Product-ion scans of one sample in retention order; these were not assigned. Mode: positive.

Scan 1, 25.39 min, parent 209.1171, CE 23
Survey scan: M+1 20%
135.0804   71
209.1171   100

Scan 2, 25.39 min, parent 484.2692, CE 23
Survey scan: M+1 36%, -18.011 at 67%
118.0512   16
202.0661   40
257.0039   16
259.0058   19
484.2751   100

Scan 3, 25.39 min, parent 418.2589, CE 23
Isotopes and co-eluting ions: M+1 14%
101.0409   100
272.2947   94
285.1295   93
333.0453   96

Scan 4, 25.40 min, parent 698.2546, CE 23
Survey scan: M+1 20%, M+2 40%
144.1868   72
146.8643   78
156.8465   70
221.0854   96
239.0937   90
323.9072   69
369.1223   100
467.3921   78
553.2252   82
582.2253   76

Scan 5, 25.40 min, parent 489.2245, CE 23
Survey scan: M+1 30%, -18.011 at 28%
75.0013   6
156.1380   6
202.0896   9
489.2251   100

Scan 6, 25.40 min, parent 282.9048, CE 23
65.9103   87
141.1028   96
256.2446   100

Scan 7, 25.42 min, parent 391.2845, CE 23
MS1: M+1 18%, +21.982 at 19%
98.9860   100
144.1277   93
177.8984   77
356.8076   78
386.8654   96

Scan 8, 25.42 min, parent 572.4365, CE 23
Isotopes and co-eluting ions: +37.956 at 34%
93.9595   82
182.9932   93
209.0622   86
271.8588   89
515.7384   100
519.2576   91
521.3472   95

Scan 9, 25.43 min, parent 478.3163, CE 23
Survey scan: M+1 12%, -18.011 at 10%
57.0702   100
69.0866   81
76.9989   83
88.9783   89
158.9601   83
209.8179   81
330.6794   84
418.0928   98

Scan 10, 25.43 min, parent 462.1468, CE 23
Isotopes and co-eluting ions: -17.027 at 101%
84.8963   47
97.9294   62
137.1127   56
157.0795   51
228.9653   100
306.7576   51
426.0646   57

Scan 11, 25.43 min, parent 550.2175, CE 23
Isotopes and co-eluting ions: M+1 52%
190.8041   27
219.8666   32
228.9605   100
267.0188   28
356.9595   35
372.6687   34
465.3742   29

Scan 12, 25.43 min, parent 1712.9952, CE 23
172.9632   85
206.6956   82
302.1136   86
420.3803   80
500.1938   80
781.9080   89
854.9048   77
875.9816   86
944.9628   81
1212.4412   88
1320.4059   83
1558.4526   100

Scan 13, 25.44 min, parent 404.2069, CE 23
103.9803   83
113.0990   82
123.1574   100
129.0661   96
178.8376   85
204.9505   88
257.7550   78
285.8530   84
336.7823   83

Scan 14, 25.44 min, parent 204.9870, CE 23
88.9781   19
92.0076   12
115.9235   10
204.9869   100

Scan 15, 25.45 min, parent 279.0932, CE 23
70.9356   9
99.0786   9
144.8399   9
184.8764   9
279.0933   100

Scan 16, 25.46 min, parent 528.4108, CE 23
63.9604   34
115.0116   37
120.1322   35
121.9931   33
228.9608   100
228.9764   67
249.2973   33
337.2694   37
409.0002   36
492.6942   38
511.3803   39

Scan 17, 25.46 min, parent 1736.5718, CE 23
175.8713   91
234.4592   100
291.8461   94
326.0616   92
459.5647   92
612.0524   78
1406.0864   96
1471.3252   93

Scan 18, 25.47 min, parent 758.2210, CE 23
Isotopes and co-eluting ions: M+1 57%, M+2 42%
88.9782   6
91.0575   6
149.0448   10
167.0553   6
221.0843   13
225.0436   12
239.0953   17
281.0513   36
295.1022   10
299.0616   100
355.0697   38
359.0272   34
415.0368   33
429.0890   53
469.7303   5
498.5757   5
503.1069   49
508.4117   5
552.0178   6
598.7740   5

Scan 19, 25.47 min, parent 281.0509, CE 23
51.9329   45
165.9591   43
228.9729   51
281.0513   100

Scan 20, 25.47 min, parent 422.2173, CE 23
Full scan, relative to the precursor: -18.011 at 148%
80.8997   30
188.9160   30
228.9695   100
294.1566   36
342.8912   36

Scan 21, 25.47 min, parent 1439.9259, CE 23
228.9583   100
228.9727   91
351.3711   43
516.2149   46
651.4697   46
666.4764   43

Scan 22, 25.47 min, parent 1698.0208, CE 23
216.7737   75
268.5884   87
298.9055   79
376.2260   81
400.6802   100
516.0745   79
624.1029   88
867.1133   77
1377.4891   91

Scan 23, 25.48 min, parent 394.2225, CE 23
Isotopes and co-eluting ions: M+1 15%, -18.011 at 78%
98.0336   84
141.9852   86
246.7491   100
248.8062   91
270.1906   88

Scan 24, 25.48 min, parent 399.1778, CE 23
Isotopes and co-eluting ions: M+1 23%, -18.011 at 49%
92.9668   2
156.8506   2
228.9612   4
228.9732   3
330.2960   2
399.1776   100

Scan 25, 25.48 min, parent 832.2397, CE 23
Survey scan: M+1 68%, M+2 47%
113.0296   7
127.0664   8
143.8687   9
175.0469   6
197.8481   7
221.0849   11
239.0948   12
281.0521   15
295.1045   7
299.0622   23
347.0258   7
355.0696   100
355.0922   8
392.3667   8
415.0387   14
429.0899   20
460.5276   7

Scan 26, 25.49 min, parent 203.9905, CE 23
145.9842   14
178.9225   12
203.9908   100

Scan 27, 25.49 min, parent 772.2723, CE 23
80.9481   100
156.1151   59
181.1388   55
202.0896   88
211.1135   67
233.1948   54
358.2343   57
398.8586   53
429.5158   50
582.8037   58

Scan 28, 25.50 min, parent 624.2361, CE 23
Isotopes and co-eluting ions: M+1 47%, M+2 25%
94.1050   100
128.1613   73
206.0244   74
580.1695   90

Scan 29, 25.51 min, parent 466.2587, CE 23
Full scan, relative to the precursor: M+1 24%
110.8477   85
209.9972   94
210.2139   87
221.0045   100
327.3041   79
401.4691   83
401.7693   79

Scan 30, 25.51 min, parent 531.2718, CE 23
58.9613   27
83.0128   27
90.0133   29
107.8704   26
324.0658   29
531.2729   100

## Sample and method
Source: Homo sapiens
MS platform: Thermo Orbitrap Exploris 240
Study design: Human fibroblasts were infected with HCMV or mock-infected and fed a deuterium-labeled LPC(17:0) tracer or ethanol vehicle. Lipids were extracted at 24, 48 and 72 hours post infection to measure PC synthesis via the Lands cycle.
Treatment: HCMV infection (TB40/E-GFP)
Material: cultured fibroblast cells
Strain: HFF-hTERT fibroblasts
Time: 72 hours post infection
Sample: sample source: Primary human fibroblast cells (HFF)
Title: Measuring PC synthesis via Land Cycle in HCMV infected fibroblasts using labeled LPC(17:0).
